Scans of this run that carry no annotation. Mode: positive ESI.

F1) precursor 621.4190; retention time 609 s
strong (>30%): 621.417
medium (5-30%): 133.069 138.132 157.101 209.063 226.950 257.184 281.096 356.377 516.404 603.461 618.527 618.562 619.388

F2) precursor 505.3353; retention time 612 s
strong (>30%): 503.404 505.331
medium (5-30%): 164.919 282.133 371.162 373.188 430.266 443.345 457.268 485.395 502.401 503.277 503.329 503.361

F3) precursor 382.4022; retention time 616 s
strong (>30%): 99.078 102.090 107.966 121.059 122.034 123.116 128.107 158.150 203.063 215.120 255.109 317.208 353.283 362.201

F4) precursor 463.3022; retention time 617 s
strong (>30%): 461.277 463.303
medium (5-30%): 122.034 123.111 221.155 249.181 255.160 309.170 393.991 403.286 405.299 443.345 447.331 461.201

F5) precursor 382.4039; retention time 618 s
strong (>30%): 158.152 382.400
medium (5-30%): 121.061 123.046 149.134 159.156 160.158 172.166 186.185 191.180 231.106 237.109 284.284 315.209

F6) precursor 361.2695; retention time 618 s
strong (>30%): 90.974 128.949 158.963 179.100 205.127 221.152 226.956 249.182 268.306 303.152 305.106 313.199 359.194 361.266

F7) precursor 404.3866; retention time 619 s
strong (>30%): 121.101 163.071 189.077 192.023 193.105 274.254 277.139 301.135 331.207 342.300 349.169 364.276 402.411 404.393

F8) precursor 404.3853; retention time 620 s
strong (>30%): 125.055 143.031 167.070 193.079 206.126 229.074 262.112 265.140 270.246 308.235 345.178 347.255 402.402 402.407

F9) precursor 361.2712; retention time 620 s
strong (>30%): 90.978 111.040 137.058 205.155 226.944 229.077 233.113 249.101 291.184 301.179 345.163 359.154 359.198 359.240

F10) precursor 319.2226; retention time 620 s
strong (>30%): 112.110 121.101 122.106 123.074 157.102 165.048 176.145 179.105 209.180 213.052 235.163 261.140 317.190 319.223

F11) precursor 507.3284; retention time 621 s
strong (>30%): 505.333 507.328
medium (5-30%): 165.046 176.000 233.117 251.121 309.750 371.148 445.306 504.324 504.741 505.254 505.414 505.427

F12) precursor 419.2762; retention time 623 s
strong (>30%): 419.273
medium (5-30%): 101.061 159.037 205.082 251.132 267.121 291.154 361.225 372.240 373.200 373.302 417.192 417.250 417.296

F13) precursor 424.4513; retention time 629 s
strong (>30%): 172.170 221.106 293.132 424.448
medium (5-30%): 107.089 111.118 123.081 135.115 175.143 181.081 251.088 264.163 295.186 404.319

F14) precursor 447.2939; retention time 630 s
strong (>30%): 447.292
medium (5-30%): 106.947 239.139 303.152 331.179 345.199 359.272 391.214 445.209 445.244 445.279 445.334 445.354 445.361

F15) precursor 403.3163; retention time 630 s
strong (>30%): 115.076 212.101 231.101 231.137 263.087 307.147 331.202 338.156 346.193 347.258 349.195 350.133 385.012 401.306

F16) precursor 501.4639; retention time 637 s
strong (>30%): 501.461
medium (5-30%): 158.963 191.103 226.944 227.950 235.122 247.199 315.176 321.235 371.234 498.568 499.232 499.333 499.445

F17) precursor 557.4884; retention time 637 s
strong (>30%): 554.372 557.484
medium (5-30%): 137.130 145.102 158.958 179.068 226.947 260.186 459.327 471.418 554.313 555.363 555.399 555.464

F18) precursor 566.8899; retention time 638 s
strong (>30%): 226.947
medium (5-30%): 106.850 137.058 158.963 227.950 282.315 283.311 476.413 520.581 529.402 563.374 564.379 565.330 565.377

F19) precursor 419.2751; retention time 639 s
strong (>30%): 417.299 419.272
medium (5-30%): 111.041 293.137 317.178 331.305 336.203 349.157 361.163 372.243 372.281 414.177 417.247 417.293

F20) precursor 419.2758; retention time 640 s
strong (>30%): 171.073 193.084 213.108 215.139 321.211 349.288 359.247 361.203 401.302 417.249 417.254 417.293 417.354 417.380

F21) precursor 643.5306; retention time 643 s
strong (>30%): 575.424 641.467 641.518 641.579
medium (5-30%): 157.100 196.107 226.949 268.268 371.188 389.265 541.501 555.513 640.410 640.526

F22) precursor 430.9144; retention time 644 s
strong (>30%): 90.975 109.096 158.962 375.217
medium (5-30%): 105.066 113.046 279.143 319.186 335.186 343.184 371.226 373.264 428.245 429.256

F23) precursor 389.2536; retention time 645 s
strong (>30%): 149.022 181.082 193.072 223.110 252.136 263.163 273.140 319.228 325.158 331.231 332.194 343.244 387.239 387.390

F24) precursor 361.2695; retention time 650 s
strong (>30%): 123.078 127.073 134.100 139.073 191.129 192.069 240.102 261.133 261.171 305.132 313.195 344.172 359.212 359.248

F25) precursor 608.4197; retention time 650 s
strong (>30%): 111.117 145.101 177.128 227.093 253.125 282.315 283.309 284.288 415.307 605.380 605.419 605.536 606.393 606.501

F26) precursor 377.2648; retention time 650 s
strong (>30%): 52.967 95.083 122.029 123.078 123.929 203.104 203.133 235.121 247.129 319.215 320.191 322.163 359.255 375.236

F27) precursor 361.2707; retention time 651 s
strong (>30%): 107.130 109.098 155.101 191.080 193.083 205.070 226.225 239.053 273.137 301.193 303.197 313.190 359.166 359.201

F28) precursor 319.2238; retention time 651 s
strong (>30%): 72.886 185.068 187.058 205.079 207.139 220.144 231.128 235.142 261.098 262.122 262.146 263.157 272.128 301.100

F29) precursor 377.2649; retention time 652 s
strong (>30%): 109.103 123.116 136.114 180.074 241.106 261.195 277.138 289.208 291.147 301.169 321.227 359.263 375.239
medium (5-30%): 233.117

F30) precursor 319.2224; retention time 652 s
strong (>30%): 95.055 111.077 121.058 123.079 137.054 161.082 192.076 197.146 205.120 206.082 231.132 243.109 261.108 317.194

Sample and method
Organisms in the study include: Acropora, Porites
MS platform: maXis
Preparation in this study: Tissue discs extracted in 70% methanol/30% water; Bruker maXis qTOF, water-acetonitrile gradient with 0.1% formic acid, 0.5 ml/min, positive mode data-dependent MS/MS.
Study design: Coral holobionts on remote reef islands were sampled along transects across the interface with competing algae or other corals. Samples A to E run from coral, through the interaction zone, into the competitor. The study tests how self versus non-self interactions change the coral metabolome.
Method: maXis qTOF positive mode
Material: coral or algae tissue disc
Transect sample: E
Extract: 70% methanol
Setting: Millennium island
Dataset: Southern Line Islands Coral Interactions metabolome
